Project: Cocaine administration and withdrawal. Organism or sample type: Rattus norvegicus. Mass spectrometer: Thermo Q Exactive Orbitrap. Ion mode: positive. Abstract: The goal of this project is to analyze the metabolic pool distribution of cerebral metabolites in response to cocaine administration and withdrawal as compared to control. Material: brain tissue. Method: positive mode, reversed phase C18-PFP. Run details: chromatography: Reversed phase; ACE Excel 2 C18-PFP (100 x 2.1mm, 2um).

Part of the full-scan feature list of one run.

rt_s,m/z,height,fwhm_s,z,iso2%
248,999.6,5.1e4,4,-,-
248,170.2,3.9e4,35,-,-
248,888.2,3.1e4,4,-,-
248,861.6,1.1e5,3,1,27
248,211.3,1.1e5,3,-,-
248,194.2,7.9e4,3,-,-
248,326.0,5.0e4,5,-,-
248,636.5,2.5e4,3,-,-
249,430.3,5.3e4,3,-,-
249,634.9,4.8e4,2,-,-
249,872.5,4.8e4,3,1,-
249,434.4,3.8e4,3,-,-
249,429.4,3.6e4,3,-,-
249,888.7,3.2e4,3,-,-
249,951.0,2.5e4,4,-,-
249,436.9,4.3e4,2,-,-
249,418.0,3.2e4,3,1,-
250,433.1,2.9e4,3,-,-
250,905.8,2.8e4,3,-,-
250,100.2,2.7e4,70,-,-
250,665.5,9.3e4,2,-,-
250,451.3,5.8e4,2,1,-
250,444.1,5.4e4,2,-,-
250,445.1,4.8e4,3,-,-
250,438.4,4.0e4,3,-,-
250,432.4,3.5e4,3,-,-
250,124.2,2.6e4,49,-,-
251,346.3,6.2e4,2,-,-
251,347.3,3.3e4,3,-,-
251,451.9,3.0e4,3,-,-
251,465.0,4.0e4,2,-,-
251,315.2,2.9e4,7,-,-
252,316.1,3.4e4,4,-,-
252,687.6,1.0e5,2,1,-
252,466.0,6.3e4,2,1,-
252,459.3,6.2e4,2,1,-
252,214.1,5.3e4,2,-,-
252,458.6,4.2e4,3,-,-
252,453.2,3.9e4,3,-,-
252,447.4,3.2e4,3,-,-
253,224.1,5.3e4,3,-,-
253,467.4,3.2e4,4,-,-
254,467.8,4.0e4,2,-,-
254,462.1,3.8e4,2,-,-
254,319.2,3.2e4,4,-,-
254,474.4,3.2e4,3,-,-
254,475.2,2.6e4,3,-,-
254,286.2,8.4e4,3,-,-
254,473.3,3.7e4,3,-,-
254,288.3,3.0e4,7,-,-
254,287.2,5.2e4,3,-,-
254,330.1,3.9e4,6,-,-
254,285.2,2.9e4,7,-,-
255,488.1,6.2e4,2,-,-
255,489.0,6.1e4,3,1,-
255,731.9,4.6e4,3,-,-
255,206.9,4.6e4,18,-,-
255,97.9,4.0e4,9,-,-
255,303.2,3.6e4,3,-,-
255,294.3,4.7e4,2,-,-
255,482.3,4.6e4,3,-,-
255,476.7,3.9e4,3,1,-
255,391.1,3.2e4,6,-,-
256,95.7,1.1e5,3,-,-
256,497.2,6.8e4,3,1,-
256,510.1,6.6e4,3,-,-
256,753.5,4.5e4,2,-,-
256,491.2,4.2e4,3,1,-
257,868.4,8.3e4,3,-,-
257,502.5,5.9e4,4,-,-
257,503.5,5.5e4,2,-,-
257,491.6,3.8e4,3,-,-
257,370.9,2.6e4,4,-,-
257,820.2,2.6e4,4,-,-
258,511.5,6.3e4,3,-,-
258,524.8,5.8e4,2,1,-
258,775.6,5.3e4,2,-,-
258,506.1,5.3e4,2,1,-
258,518.4,4.7e4,3,-,-
258,368.3,3.7e4,11,-,-
258,390.3,3.4e4,5,-,-
258,517.4,6.6e4,2,-,-
258,525.1,3.1e4,3,-,-
258,946.8,3.0e4,5,-,-
259,533.7,3.1e4,2,-,-
259,307.2,7.7e4,2,-,-
259,532.1,7.0e4,2,-,-
259,526.5,6.7e4,2,1,20
259,533.0,6.2e4,2,1,-
259,520.7,4.6e4,3,-,-
259,117.2,3.5e4,22,-,-
259,324.0,3.3e4,2,-,-
259,308.3,3.1e4,3,-,-
259,240.1,2.6e4,3,-,-
259,95.1,2.5e4,2,-,-
259,286.9,2.5e4,3,-,-
260,178.0,1.0e5,2,-,-
260,797.6,3.1e4,2,-,-
260,400.3,2.8e4,12,-,-
260,541.3,7.2e4,3,1,-
260,160.4,6.3e4,5,-,-
260,936.5,2.7e4,3,-,-
260,554.1,8.3e4,2,-,-
260,546.8,8.1e4,2,1,-
260,541.0,7.0e4,3,1,-
260,819.6,4.2e4,2,-,-
260,536.0,3.0e4,3,-,-
261,548.4,3.0e4,2,-,-
261,555.7,7.6e4,2,1,-
261,561.5,5.6e4,2,-,-
262,568.7,4.8e4,4,-,-
262,562.4,4.7e4,2,1,-
262,380.4,4.2e4,2,1,22
262,430.2,3.3e4,2,1,-
262,356.1,2.8e4,4,-,-
262,328.2,2.8e4,6,-,-
263,441.0,5.3e4,2,-,-
263,564.5,3.5e4,2,-,-
263,616.3,3.2e4,6,1,-
263,565.2,2.9e4,2,-,-
263,442.1,2.8e4,3,-,-
263,340.3,2.7e4,3,-,-
263,582.4,8.6e4,2,1,21
263,576.1,8.5e4,2,-,-
263,570.5,7.5e4,3,1,-
263,577.2,5.4e4,2,1,-
263,155.1,5.0e4,74,-,-
264,242.0,9.2e4,2,-,-
264,590.8,8.0e4,2,1,-
264,452.0,7.4e4,3,-,-
264,231.1,5.5e4,3,-,-
264,585.1,5.4e4,2,1,-
264,579.2,4.7e4,2,1,-
264,598.2,4.5e4,2,1,-
264,453.3,4.0e4,3,-,-
264,434.7,3.5e4,3,-,-
264,214.1,3.3e4,4,-,-
264,268.6,3.1e4,12,-,-
264,592.0,5.2e4,2,1,-
265,463.0,1.1e5,3,1,-
265,605.5,4.3e4,3,-,-
265,594.2,3.5e4,3,-,-
265,458.5,2.7e4,3,-,-
265,347.2,2.6e4,3,-,-
265,612.8,4.7e4,2,1,-
265,606.3,3.5e4,3,-,-
265,459.5,2.5e4,1,-,-
266,95.6,8.8e4,6,-,-
266,625.8,1.2e5,2,-,-
266,475.0,7.7e4,3,-,-
266,620.3,5.6e4,2,-,-
266,470.5,4.4e4,3,1,-
266,621.0,3.9e4,3,1,-
266,469.6,3.8e4,2,-,-
266,929.8,2.7e4,3,-,-
266,608.8,2.6e4,1,-,-
266,477.4,2.5e4,3,-,-
266,472.3,4.3e4,3,1,-
266,476.2,4.2e4,4,-,-
266,471.6,4.0e4,4,-,-
267,634.8,5.4e4,3,-,-
267,629.3,4.7e4,2,1,-
267,230.1,3.7e4,2,-,-
267,636.1,3.6e4,3,-,-
267,928.6,2.8e4,4,-,-
267,990.0,2.6e4,6,-,-
268,994.7,3.8e4,2,1,-
268,491.6,3.8e4,3,-,-
268,928.2,3.7e4,5,1,-
268,482.6,3.4e4,3,-,-
268,992.8,2.7e4,2,-,-
268,643.6,2.6e4,3,-,-
268,649.5,4.2e4,2,1,-
268,644.0,3.9e4,3,-,-
268,492.5,3.2e4,2,-,-
268,483.2,2.6e4,2,-,-
269,669.9,9.0e4,2,-,-
269,502.7,5.9e4,2,-,-
269,498.3,4.2e4,4,-,-
269,290.2,4.1e4,3,-,-
269,503.6,3.3e4,2,-,-
269,494.1,3.3e4,2,1,-
269,95.2,4.3e4,5,-,-
269,236.1,4.0e4,3,-,-
269,504.7,2.9e4,4,-,-
270,684.5,6.8e4,2,-,-
270,673.3,4.1e4,2,1,-
270,501.0,4.0e4,2,-,-
270,505.3,3.8e4,4,-,-
270,521.4,2.6e4,2,-,-
270,465.7,7.3e4,2,-,-
270,512.4,6.4e4,3,-,-
270,513.5,4.5e4,3,-,-
270,284.0,4.4e4,4,-,-
270,509.6,4.0e4,2,-,-
270,524.4,3.6e4,3,-,-
270,514.3,3.2e4,4,1,-
270,327.0,2.8e4,5,-,-
270,453.7,2.6e4,3,-,-
270,693.4,2.5e4,2,-,-
271,247.1,9.4e4,2,1,-
271,525.0,8.6e4,1,-,-
271,255.2,6.5e4,2,-,-
271,699.2,6.4e4,2,1,-
271,520.4,4.6e4,3,-,-
271,470.8,3.6e4,2,-,-
271,364.5,3.1e4,3,-,-
271,257.9,5.8e4,3,-,-
271,449.0,5.6e4,1,-,-
271,528.6,5.4e4,3,-,-
271,527.2,5.0e4,3,-,-
271,464.3,4.7e4,2,-,-
271,522.8,3.8e4,2,-,-
271,524.0,3.8e4,2,-,-
271,511.7,3.7e4,3,-,-
271,701.1,2.7e4,3,-,-
271,535.9,9.0e4,2,1,-
271,531.5,5.2e4,2,1,-
271,268.2,3.2e4,7,-,-
271,340.1,3.0e4,3,-,-
271,450.6,2.9e4,3,-,-
271,708.1,2.9e4,2,-,-
272,200.3,8.7e4,4,-,-
272,433.4,6.9e4,2,-,-
272,728.6,6.7e4,2,-,-
272,231.1,6.6e4,2,-,-
272,434.6,4.5e4,2,1,-
272,546.5,3.7e4,3,-,-
272,134.2,3.7e4,2,-,-
272,384.1,3.4e4,5,-,-
272,526.9,2.8e4,3,-,-
272,319.1,2.8e4,3,-,-
272,389.3,2.7e4,4,-,-
272,432.4,2.7e4,2,-,-
272,547.1,7.7e4,2,1,-
272,538.0,6.1e4,2,1,-
272,322.2,5.1e4,3,-,-
272,542.9,4.7e4,2,-,-
272,533.8,3.2e4,2,-,-
272,522.3,2.6e4,4,-,-
272,722.8,2.5e4,2,-,-
273,545.0,3.2e4,2,-,-
273,323.3,2.7e4,3,-,-
273,559.4,2.6e4,3,-,-
273,557.8,7.4e4,1,-,-
273,743.3,4.6e4,3,1,-
273,549.2,4.6e4,3,-,-
273,569.3,3.1e4,3,-,-
273,555.6,3.0e4,4,-,-
273,332.0,6.6e4,2,1,-
273,568.7,6.6e4,2,-,-
273,757.9,5.0e4,2,1,-
273,555.9,4.9e4,3,-,-
273,561.4,3.4e4,2,-,-
274,204.9,9.6e4,25,-,-
274,314.1,7.1e4,2,-,-
274,95.5,6.2e4,7,-,-
274,560.2,5.6e4,2,-,-
274,315.2,3.8e4,3,-,-
274,470.9,3.3e4,3,-,-
274,463.2,3.1e4,3,-,-
274,571.0,5.7e4,3,1,-
274,261.1,3.9e4,3,-,-
274,567.1,3.5e4,1,-,-
275,590.7,6.3e4,3,-,-
275,581.9,5.6e4,5,-,-
275,578.0,4.1e4,3,-,-
275,571.4,3.7e4,4,-,-
275,580.6,3.6e4,2,-,-
275,480.9,3.2e4,3,1,-
275,336.2,2.8e4,4,-,-
275,192.2,1.1e5,2,-,-
275,597.1,5.1e4,4,-,-
275,480.2,4.2e4,5,-,-
275,476.4,3.3e4,3,-,-
275,593.4,3.3e4,3,-,-
275,448.1,2.6e4,3,-,-
276,601.8,5.9e4,2,-,-
276,592.9,5.3e4,1,-,-
276,591.8,5.0e4,3,-,-
276,802.1,3.7e4,2,-,-
276,485.1,3.4e4,2,-,-
276,488.5,5.6e4,3,-,-
276,599.8,4.5e4,2,-,-
276,604.2,4.3e4,3,-,-
276,589.0,3.5e4,3,-,-
276,607.7,3.2e4,2,-,-
276,489.4,3.0e4,2,-,-
276,483.3,2.9e4,3,1,-
276,816.7,2.6e4,3,-,-
276,436.3,2.6e4,6,-,-
276,497.4,1.0e5,3,1,-
276,613.3,5.2e4,3,1,-
276,493.7,5.0e4,2,1,-
276,499.3,4.3e4,3,-,-
276,612.4,4.2e4,3,-,-
276,620.4,3.7e4,3,-,-
276,831.4,2.7e4,3,-,-
277,506.1,9.6e4,2,-,-
277,623.8,5.2e4,3,1,-
277,619.6,4.4e4,3,-,-
277,615.2,3.9e4,2,1,-
277,496.0,3.0e4,3,-,-
277,639.2,1.1e5,2,1,-
277,515.8,1.0e5,3,1,-
277,507.0,5.8e4,2,-,-
277,508.1,5.5e4,3,-,-
277,174.2,4.8e4,24,-,-
277,630.6,4.4e4,2,1,-
277,626.2,3.7e4,1,1,-
277,634.9,3.5e4,3,-,-
277,389.2,3.5e4,3,-,-
277,512.2,3.4e4,4,-,-
277,511.6,3.2e4,2,-,-
277,502.3,3.1e4,3,-,-
278,254.3,1.1e5,2,-,-
278,514.9,1.1e5,2,1,-
278,268.9,5.3e4,4,-,-
278,339.3,3.4e4,3,-,-
278,621.7,2.8e4,3,-,-
278,501.1,2.6e4,3,-,-
278,650.2,1.0e5,2,1,-
278,191.1,6.4e4,3,-,-
278,520.3,6.0e4,3,1,-
278,317.2,5.2e4,3,-,-
278,241.1,5.1e4,3,-,-
278,637.2,4.2e4,2,-,-
278,316.2,3.9e4,3,-,-
278,176.1,3.4e4,62,-,-
278,510.0,3.2e4,3,-,-
278,528.9,3.1e4,3,-,-
278,513.4,3.1e4,2,-,-
279,656.9,6.6e4,1,1,-
279,529.3,5.4e4,3,-,-
279,525.7,4.5e4,3,1,-
279,245.1,3.8e4,3,-,-
279,519.0,3.5e4,4,-,-
279,652.5,3.5e4,2,1,-
279,663.4,3.4e4,2,1,-
279,522.3,2.5e4,3,-,-
279,672.1,9.1e4,2,1,-
279,661.2,8.0e4,2,-,-
279,534.6,4.7e4,3,-,-
279,530.1,4.1e4,3,-,-
279,531.4,3.2e4,3,-,-
279,658.9,2.5e4,3,-,-
279,542.4,9.2e4,2,1,-
279,683.2,7.5e4,2,-,-
279,537.9,5.9e4,3,-,-
279,539.9,5.0e4,2,-,-
279,674.5,4.5e4,2,-,-
279,527.4,4.0e4,3,1,-
279,394.3,3.4e4,4,-,-
279,539.0,3.4e4,2,-,-
279,531.0,3.0e4,2,-,-
279,659.4,2.6e4,2,-,-
280,545.5,5.0e4,4,-,-
280,546.7,5.0e4,3,-,-
280,678.8,4.9e4,2,1,-
280,536.2,4.1e4,4,-,-
280,694.1,8.7e4,2,-,-
280,555.5,7.9e4,2,1,-
280,552.1,5.6e4,3,1,-
280,689.8,4.7e4,2,-,-
280,547.4,4.6e4,3,-,-
280,548.7,4.6e4,3,-,-
280,685.4,3.3e4,2,-,-
280,681.5,2.9e4,2,-,-
280,468.6,2.5e4,3,-,-
281,705.1,8.5e4,2,1,-
281,175.0,7.1e4,45,-,-
281,561.0,6.8e4,2,1,-
281,696.3,4.6e4,3,-,-
281,557.8,4.6e4,2,-,-
281,554.7,3.2e4,4,-,-
281,692.2,2.8e4,2,-,-
281,476.4,2.5e4,1,-,-
281,716.3,1.1e5,2,1,-
281,564.5,8.9e4,2,1,-
281,569.6,7.2e4,2,-,-
281,563.0,7.0e4,3,-,-
281,567.3,6.8e4,2,-,-
281,560.4,5.5e4,3,-,-
281,703.3,5.4e4,3,-,-
281,566.3,5.0e4,3,-,-
281,554.0,4.9e4,3,-,-
281,570.7,4.7e4,2,-,-
281,483.7,3.7e4,2,-,-
281,328.4,3.6e4,2,-,-
281,327.1,3.3e4,3,-,-
281,557.1,3.2e4,2,-,-
281,579.1,2.5e4,3,-,-
281,578.6,1.1e5,2,1,-
281,576.0,7.2e4,3,-,-
281,571.6,7.1e4,2,1,-
281,562.8,6.8e4,4,-,-
281,711.7,4.1e4,1,-,-
281,322.1,3.7e4,3,-,-
281,728.8,3.4e4,2,-,-
281,488.1,3.4e4,3,-,-
